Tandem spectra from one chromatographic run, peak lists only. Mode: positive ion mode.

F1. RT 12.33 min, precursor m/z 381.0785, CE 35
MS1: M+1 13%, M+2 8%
vs (60-100%): m/z 289.9095
m (5-25%): m/z 188.9278 210.0980 291.0168 300.1014 371.8372
w (0-5%): m/z 183.0885 357.2502

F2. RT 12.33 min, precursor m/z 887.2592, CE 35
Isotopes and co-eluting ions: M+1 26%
vs (60-100%): m/z 815.5854
s (25-60%): m/z 399.4640 548.2719 577.5984
m (5-25%): m/z 739.3727 797.2876

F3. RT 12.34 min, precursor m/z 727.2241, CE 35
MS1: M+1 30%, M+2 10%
vs (60-100%): m/z 641.4898
m (5-25%): m/z 399.0771 689.6817 708.6782

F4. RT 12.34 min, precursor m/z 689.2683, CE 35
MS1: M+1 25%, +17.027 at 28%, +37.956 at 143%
vs (60-100%): m/z 495.1240 671.3347
m (5-25%): m/z 436.1363 509.1936 510.4733 517.0460 527.3952 557.1903 611.0278

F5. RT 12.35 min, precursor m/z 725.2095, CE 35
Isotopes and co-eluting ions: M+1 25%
vs (60-100%): m/z 562.9755

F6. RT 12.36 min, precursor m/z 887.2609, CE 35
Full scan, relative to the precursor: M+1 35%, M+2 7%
vs (60-100%): m/z 543.3583 725.5484
s (25-60%): m/z 630.9251 865.1940
m (5-25%): m/z 537.6660

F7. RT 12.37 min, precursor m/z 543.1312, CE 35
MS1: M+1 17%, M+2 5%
vs (60-100%): m/z 381.1189
s (25-60%): m/z 382.0663
m (5-25%): m/z 363.1501 372.2704

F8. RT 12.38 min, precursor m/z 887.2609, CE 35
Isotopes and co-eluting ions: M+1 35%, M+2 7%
vs (60-100%): m/z 726.3088 754.0944

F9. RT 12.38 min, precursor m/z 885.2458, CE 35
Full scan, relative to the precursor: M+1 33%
vs (60-100%): m/z 703.3248 721.5837

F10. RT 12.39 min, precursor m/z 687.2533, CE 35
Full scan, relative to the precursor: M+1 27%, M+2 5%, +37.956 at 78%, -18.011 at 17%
vs (60-100%): m/z 346.0416
s (25-60%): m/z 379.5239 627.2809

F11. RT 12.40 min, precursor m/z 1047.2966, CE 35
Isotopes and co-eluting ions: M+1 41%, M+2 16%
vs (60-100%): m/z 726.6188

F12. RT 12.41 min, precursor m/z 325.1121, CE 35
vs (60-100%): m/z 268.1652
s (25-60%): m/z 162.9151 288.9817
m (5-25%): m/z 144.9311 269.2820 271.0379 306.9309
w (0-5%): m/z 126.9359

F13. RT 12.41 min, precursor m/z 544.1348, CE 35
vs (60-100%): m/z 381.0971
s (25-60%): m/z 382.2272

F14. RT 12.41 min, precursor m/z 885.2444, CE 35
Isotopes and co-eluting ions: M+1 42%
vs (60-100%): m/z 685.6192 699.2626
s (25-60%): m/z 428.1453 805.4633 827.6191

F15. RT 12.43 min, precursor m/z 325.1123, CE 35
vs (60-100%): m/z 268.1443
s (25-60%): m/z 162.9613 288.8244
m (5-25%): m/z 97.0298 126.9470 144.9247 253.0026 269.2388 271.0816 306.9724
w (0-5%): m/z 259.0599

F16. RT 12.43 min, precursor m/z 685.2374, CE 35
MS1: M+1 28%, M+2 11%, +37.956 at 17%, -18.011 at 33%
vs (60-100%): m/z 371.1846 587.1708
s (25-60%): m/z 538.2455

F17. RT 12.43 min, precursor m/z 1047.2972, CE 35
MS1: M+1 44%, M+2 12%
vs (60-100%): m/z 542.0793 544.1354 884.1298
s (25-60%): m/z 874.4059 885.5823

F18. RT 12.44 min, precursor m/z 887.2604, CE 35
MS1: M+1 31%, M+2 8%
vs (60-100%): m/z 383.4108 842.1763
s (25-60%): m/z 725.3616
m (5-25%): m/z 329.0429 545.4355 828.1360

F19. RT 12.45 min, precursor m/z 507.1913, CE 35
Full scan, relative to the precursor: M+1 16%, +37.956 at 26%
vs (60-100%): m/z 182.9823 344.9719
m (5-25%): m/z 147.1101 164.9991 256.2020 324.9767 408.6540 460.9074 488.5534 489.3941
w (0-5%): m/z 472.3908

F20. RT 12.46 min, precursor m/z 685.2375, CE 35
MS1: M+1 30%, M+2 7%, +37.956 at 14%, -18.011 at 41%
vs (60-100%): m/z 487.7701 491.6028 537.0551
s (25-60%): m/z 349.6326

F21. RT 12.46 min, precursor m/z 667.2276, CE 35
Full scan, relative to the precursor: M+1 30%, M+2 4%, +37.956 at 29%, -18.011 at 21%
vs (60-100%): m/z 399.1974
s (25-60%): m/z 236.9396 608.4811
m (5-25%): m/z 607.3707

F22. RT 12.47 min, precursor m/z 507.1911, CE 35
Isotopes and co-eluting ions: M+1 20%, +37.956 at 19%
vs (60-100%): m/z 182.9655 345.1824
m (5-25%): m/z 146.8648 190.0591 241.1770 256.2194 349.6813 378.1952 487.1045 489.3911
w (0-5%): m/z 351.2700 395.3994

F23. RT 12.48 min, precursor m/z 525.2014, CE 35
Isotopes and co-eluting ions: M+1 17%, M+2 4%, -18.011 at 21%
vs (60-100%): m/z 344.1029 365.0857
m (5-25%): m/z 300.0397 339.0119 343.1782 346.1539 354.8813 392.2006 435.1420 436.4700 445.3220 506.0768 508.2738
w (0-5%): m/z 183.9847 219.0417

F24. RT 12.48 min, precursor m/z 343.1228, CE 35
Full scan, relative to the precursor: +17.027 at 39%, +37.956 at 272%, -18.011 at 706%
vs (60-100%): m/z 325.0393
s (25-60%): m/z 324.3535
m (5-25%): m/z 162.9814 315.7265 325.9134 334.3768
w (0-5%): m/z 164.0313 224.1778 297.0559

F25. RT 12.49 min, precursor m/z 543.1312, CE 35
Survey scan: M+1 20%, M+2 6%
vs (60-100%): m/z 381.1826

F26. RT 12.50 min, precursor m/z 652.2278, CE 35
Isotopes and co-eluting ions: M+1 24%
vs (60-100%): m/z 489.9855
s (25-60%): m/z 310.0973 325.1537
m (5-25%): m/z 289.0559 343.1156
w (0-5%): m/z 472.3304

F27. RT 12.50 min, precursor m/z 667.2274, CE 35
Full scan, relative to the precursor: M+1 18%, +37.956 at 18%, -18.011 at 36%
vs (60-100%): m/z 399.3317
m (5-25%): m/z 325.0480 457.2723 504.7650 505.3722 584.8317 607.1337 649.0244

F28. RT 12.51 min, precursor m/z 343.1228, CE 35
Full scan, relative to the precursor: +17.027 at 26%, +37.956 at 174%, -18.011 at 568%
vs (60-100%): m/z 325.1543
m (5-25%): m/z 162.8296 180.8971 258.1852 261.2230 326.2165
w (0-5%): m/z 271.2517 297.0651

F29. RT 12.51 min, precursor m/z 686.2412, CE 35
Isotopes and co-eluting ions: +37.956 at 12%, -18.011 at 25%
vs (60-100%): m/z 510.3503 668.1812
s (25-60%): m/z 243.1640 550.1099 650.4390
m (5-25%): m/z 623.4349

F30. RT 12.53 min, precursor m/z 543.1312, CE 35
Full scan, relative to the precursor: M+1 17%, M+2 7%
vs (60-100%): m/z 381.0966

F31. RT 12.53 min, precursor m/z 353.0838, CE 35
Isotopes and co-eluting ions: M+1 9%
vs (60-100%): m/z 189.0443 191.1712 232.0207 239.0334 241.2609 335.3301
s (25-60%): m/z 190.2352 213.1286 243.0877 261.8578 307.1178
m (5-25%): m/z 128.9801 150.8672 165.1264 171.1796 199.0330 204.0116 230.9854 265.3317 272.2167 282.9596 323.2614

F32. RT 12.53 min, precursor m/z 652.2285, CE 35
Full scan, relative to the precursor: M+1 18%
vs (60-100%): m/z 325.0753 489.8738
s (25-60%): m/z 309.9354
m (5-25%): m/z 253.2365 368.3167 484.3037 486.8480

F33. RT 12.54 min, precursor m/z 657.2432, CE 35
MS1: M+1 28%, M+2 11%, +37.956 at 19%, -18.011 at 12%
vs (60-100%): m/z 495.2354
s (25-60%): m/z 474.2225 638.9873
m (5-25%): m/z 314.8583 350.6821 374.7430 381.4511 540.3488 541.1818 559.2805
w (0-5%): m/z 285.2377 308.0529 477.2945

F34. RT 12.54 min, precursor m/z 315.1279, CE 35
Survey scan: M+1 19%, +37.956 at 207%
vs (60-100%): m/z 153.0548 297.0800
s (25-60%): m/z 300.2209
m (5-25%): m/z 116.9850 134.9677 182.9661 210.2514 268.9107 271.3035 273.2212 297.9872 306.0453
w (0-5%): m/z 123.1145 157.0003 244.0244

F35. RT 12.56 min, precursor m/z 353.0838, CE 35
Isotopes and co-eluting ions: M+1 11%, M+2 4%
vs (60-100%): m/z 335.2261
s (25-60%): m/z 232.1655 240.2336 284.0717
m (5-25%): m/z 190.1580 193.1916 207.0789 224.0741 231.0027 234.8388 238.8489 241.1976 242.2432 265.0812 269.1790 282.2698 289.2781 307.1013 308.2401 325.1938 329.2825 333.9977

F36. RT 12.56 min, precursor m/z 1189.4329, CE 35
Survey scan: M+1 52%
vs (60-100%): m/z 1043.3221
s (25-60%): m/z 877.9320 999.1025

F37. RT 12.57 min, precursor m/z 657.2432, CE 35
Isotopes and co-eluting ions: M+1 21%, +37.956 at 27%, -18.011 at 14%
vs (60-100%): m/z 495.0337
s (25-60%): m/z 314.9766 511.2318
m (5-25%): m/z 297.1469 332.3849 374.7739 397.1940 446.8072 454.3753 639.1605

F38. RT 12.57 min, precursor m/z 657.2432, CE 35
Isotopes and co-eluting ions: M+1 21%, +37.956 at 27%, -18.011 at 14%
vs (60-100%): m/z 315.0316
s (25-60%): m/z 334.7221 344.9539 351.4179 640.9128
m (5-25%): m/z 316.9236 381.2121 399.2958 424.9343 455.1780 469.1531 496.0452 596.1507

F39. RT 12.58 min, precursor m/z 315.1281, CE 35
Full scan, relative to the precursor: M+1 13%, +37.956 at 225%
vs (60-100%): m/z 153.0168 297.0797
s (25-60%): m/z 210.1059 296.3626
m (5-25%): m/z 117.0349 134.9988 164.8954 188.9826 224.1613 225.2529 271.0739 273.2787 286.3295 300.0324 301.2206
w (0-5%): m/z 182.7970 270.1500 306.2086

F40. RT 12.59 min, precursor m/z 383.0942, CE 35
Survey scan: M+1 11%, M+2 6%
vs (60-100%): m/z 220.9041 278.0450 292.2692 365.2387
s (25-60%): m/z 301.9323 323.3298 337.2872
m (5-25%): m/z 123.0378 166.9061 204.0368 277.1010 292.9171 366.2009 373.8467

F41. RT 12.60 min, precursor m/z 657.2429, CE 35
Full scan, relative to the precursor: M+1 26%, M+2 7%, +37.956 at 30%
vs (60-100%): m/z 315.0483
s (25-60%): m/z 344.9044
m (5-25%): m/z 285.1742 299.2800 313.6806 317.2692 335.3325 538.9664
w (0-5%): m/z 641.8953

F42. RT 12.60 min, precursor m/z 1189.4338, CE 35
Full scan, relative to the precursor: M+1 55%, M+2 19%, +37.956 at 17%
vs (60-100%): m/z 719.6106 881.2223
s (25-60%): m/z 822.2917 1078.1311
m (5-25%): m/z 1171.2831

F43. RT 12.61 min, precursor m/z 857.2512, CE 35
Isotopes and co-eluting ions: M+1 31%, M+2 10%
vs (60-100%): m/z 601.4142 629.9965 663.1299
m (5-25%): m/z 352.8960

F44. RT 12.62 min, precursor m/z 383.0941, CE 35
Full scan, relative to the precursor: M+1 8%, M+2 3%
vs (60-100%): m/z 214.2164 277.1726 337.4188 365.1583
s (25-60%): m/z 219.2010 274.3428 292.9069 319.9616 347.2695
m (5-25%): m/z 133.0976 214.8652 221.0479 328.9885

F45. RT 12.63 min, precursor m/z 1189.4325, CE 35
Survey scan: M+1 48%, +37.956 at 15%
vs (60-100%): m/z 911.2057
s (25-60%): m/z 821.9977 893.1293 968.1119
m (5-25%): m/z 938.6217

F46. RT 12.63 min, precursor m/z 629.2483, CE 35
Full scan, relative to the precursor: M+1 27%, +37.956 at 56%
vs (60-100%): m/z 285.0945 315.0363
s (25-60%): m/z 287.1516 343.9890 353.0659 405.9332 463.2487 508.2608
m (5-25%): m/z 191.0829 267.0839 270.8816 345.2302 346.2491 350.1367 359.1529 397.4092 405.2166 439.3801 453.2056 477.1100 544.4058 566.2136

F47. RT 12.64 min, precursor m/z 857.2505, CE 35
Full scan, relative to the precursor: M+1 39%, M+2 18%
vs (60-100%): m/z 506.3480 690.9095
s (25-60%): m/z 543.2857 662.3870 793.6989

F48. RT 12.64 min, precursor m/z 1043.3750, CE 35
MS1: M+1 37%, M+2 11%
vs (60-100%): m/z 337.1067 942.4912
s (25-60%): m/z 659.1412 672.3702 822.6741 863.4292
m (5-25%): m/z 587.1411 660.3798 749.2043 821.9407 839.6763 880.9153

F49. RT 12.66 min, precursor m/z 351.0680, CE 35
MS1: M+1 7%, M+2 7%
vs (60-100%): m/z 189.1162
s (25-60%): m/z 260.1970 333.2537
m (5-25%): m/z 127.0475 146.9474 182.9655 186.7886 209.2345 235.2188 309.8278 321.2683 323.3003 332.3108 342.2103
w (0-5%): m/z 255.0708 261.0183 263.3157

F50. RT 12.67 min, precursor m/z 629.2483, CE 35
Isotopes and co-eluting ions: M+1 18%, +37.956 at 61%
vs (60-100%): m/z 285.0905 315.0451
s (25-60%): m/z 463.0165 528.1071 611.2135
m (5-25%): m/z 193.1115 287.0438 353.3008 421.1720 437.2895 447.3116 452.1664 453.4303 466.2692 483.2667 496.2347 508.8646 514.6284 524.0217 544.6420 585.3411 594.6240

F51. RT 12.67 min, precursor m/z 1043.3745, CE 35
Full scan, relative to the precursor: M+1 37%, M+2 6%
vs (60-100%): m/z 749.6632
s (25-60%): m/z 822.5948 879.3289 911.4623
m (5-25%): m/z 527.5950 528.2313 811.6171 852.1442 991.9437 1025.5386

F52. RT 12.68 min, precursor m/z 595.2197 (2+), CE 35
vs (60-100%): m/z 253.1214 438.0842
s (25-60%): m/z 280.9760 293.9725 310.8689 312.8738 325.1023 343.0765 357.2182 387.0798 399.1390 413.0515 415.2217 476.9975 496.9879
m (5-25%): m/z 370.2921 371.1860 374.1699 429.1018 437.3154 443.3454 519.2830

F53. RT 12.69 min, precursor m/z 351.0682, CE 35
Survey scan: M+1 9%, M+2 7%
vs (60-100%): m/z 188.9645 333.2145
s (25-60%): m/z 139.9037 147.0747 169.0961 183.0316 260.2058 261.2480 275.1996 321.9155
m (5-25%): m/z 108.9221 129.0412 170.1572 187.9810 219.0602 232.2311 262.2228 290.9170 307.0942 314.1330 315.2300 332.3364

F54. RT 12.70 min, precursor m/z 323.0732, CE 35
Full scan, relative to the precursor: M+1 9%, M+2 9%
vs (60-100%): m/z 305.1691
s (25-60%): m/z 159.9323 177.0741 203.9987 251.0339 259.1941 282.0864 287.0611 295.1595 307.9058
m (5-25%): m/z 127.8939 152.1158 205.0702 222.1859 230.2385 239.9624 259.9792 266.3197 280.1388 282.8760 294.2422 304.2826

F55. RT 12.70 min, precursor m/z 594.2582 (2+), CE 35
vs (60-100%): m/z 253.0590
s (25-60%): m/z 325.0836
m (5-25%): m/z 215.8601 249.7704 266.0028 277.0085 287.9478 323.3581 343.0473 347.2097 356.2258 374.2002 381.0450 384.8513 413.1752 437.8117 447.4966 458.6492 528.9593 549.4248 577.1556 874.1036

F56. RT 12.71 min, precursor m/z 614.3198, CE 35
vs (60-100%): m/z 541.2636
s (25-60%): m/z 513.1577
m (5-25%): m/z 214.2068 253.1701 301.0876 346.1869 432.4425 577.5494 596.3766
w (0-5%): m/z 205.1171 283.1770 369.2819 524.2537 532.2939

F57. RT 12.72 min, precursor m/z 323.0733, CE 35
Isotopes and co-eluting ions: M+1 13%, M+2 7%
vs (60-100%): m/z 204.0900 305.2015
s (25-60%): m/z 127.9070 159.0334 176.9934 200.8886 230.8772 267.3098 281.3470
m (5-25%): m/z 161.0138 219.0824 224.9121 233.0221 251.0406 252.1443 275.0402 276.2717 276.8730 277.9475 282.2358 304.2243 308.6899

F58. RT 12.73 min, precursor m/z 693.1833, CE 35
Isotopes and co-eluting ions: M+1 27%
vs (60-100%): m/z 334.6727 557.0096 629.9851
s (25-60%): m/z 512.6185 530.0499 540.2795 603.0332 675.4529
m (5-25%): m/z 351.0668 465.8276 498.5108 530.8801 656.2545

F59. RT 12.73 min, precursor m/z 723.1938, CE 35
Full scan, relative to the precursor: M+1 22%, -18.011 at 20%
vs (60-100%): m/z 512.4439 572.3472
s (25-60%): m/z 395.3138 483.2361 660.0943
m (5-25%): m/z 364.9731 441.0520 590.2143

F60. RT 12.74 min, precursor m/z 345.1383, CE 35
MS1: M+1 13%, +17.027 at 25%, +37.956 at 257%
vs (60-100%): m/z 182.9731 327.0818
s (25-60%): m/z 164.9212
m (5-25%): m/z 147.1781 243.1957 285.1497 300.9131 309.0480
w (0-5%): m/z 156.9952 309.9127

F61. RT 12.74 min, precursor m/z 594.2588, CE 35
vs (60-100%): m/z 324.8785
s (25-60%): m/z 289.1994 343.0439
m (5-25%): m/z 251.9586 306.7931 370.2837 377.2895 391.2234 397.4385 432.2255 437.3625 448.0291 451.8210 576.4700

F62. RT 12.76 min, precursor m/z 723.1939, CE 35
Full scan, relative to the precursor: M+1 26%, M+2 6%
vs (60-100%): m/z 380.8136 440.9446 546.2293 554.6885 557.0060
m (5-25%): m/z 480.4031 618.8184

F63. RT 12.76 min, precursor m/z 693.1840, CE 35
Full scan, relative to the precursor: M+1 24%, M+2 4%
vs (60-100%): m/z 674.3841
s (25-60%): m/z 214.7613 366.9926 369.1379 437.1940 512.8632 531.1561 646.9280
m (5-25%): m/z 350.1682

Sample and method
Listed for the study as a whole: Petroselinum crispum, blank sample
Instrument: LTQ-FT (Thermo Fisher Scientific)
Run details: tissue: shoot; organism: Petroselinum crispum; cultivar: Paramount; treatment: cultivation shelf grown
Data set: LC-MS analysis of parsley
Repository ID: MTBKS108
